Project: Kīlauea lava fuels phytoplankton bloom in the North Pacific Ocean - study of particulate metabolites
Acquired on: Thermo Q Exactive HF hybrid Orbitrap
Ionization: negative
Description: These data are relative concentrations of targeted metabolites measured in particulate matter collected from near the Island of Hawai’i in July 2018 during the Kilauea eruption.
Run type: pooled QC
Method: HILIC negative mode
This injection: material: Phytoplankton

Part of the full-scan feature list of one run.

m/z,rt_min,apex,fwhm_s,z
189.1128,2.28,1.1e5,4,-
60.9674,2.30,2.6e5,18,-
157.0863,2.30,2.3e5,7,-
546.2579,2.30,1.4e5,4,-
265.1580,2.30,1.4e5,7,-
185.0817,2.30,1.4e5,6,-
169.0865,2.30,1.3e5,6,-
233.1546,2.30,1.1e5,30,-
115.0391,2.30,1.0e5,19,-
181.9912,2.30,1.0e5,8,-
159.1019,2.30,7.8e4,11,-
204.1240,2.31,2.2e5,5,-
61.0038,2.31,1.4e5,14,-
241.1443,2.31,8.6e4,5,-
215.0921,2.31,7.8e4,5,-
140.0708,2.31,7.5e4,6,-
61.0205,2.33,9.2e4,13,-
127.0391,2.33,8.3e4,6,-
102.0550,2.35,1.1e5,36,-
240.8709,2.36,3.3e5,13,-
60.9566,2.36,2.1e5,11,-
96.9590,2.36,2.0e5,26,-
61.0274,2.36,1.9e5,17,-
156.9429,2.36,8.9e4,24,-
124.9905,2.36,7.7e4,14,-
227.7987,2.38,1.4e5,75,-
98.9480,2.38,1.3e5,6,-
256.0862,2.38,1.1e5,85,-
226.1086,2.38,1.1e5,17,-
169.0976,2.39,2.6e5,46,-
242.8732,2.39,1.3e5,11,-
79.9562,2.39,8.6e4,9,-
239.1133,2.39,5.6e4,10,-
136.8908,2.39,5.6e4,9,-
238.8701,2.41,2.0e5,18,-
232.9247,2.41,1.2e5,37,-
72.9919,2.41,1.1e5,73,-
196.9034,2.41,7.4e4,5,-
209.0454,2.42,3.4e5,10,-
169.0080,2.45,2.2e5,13,-
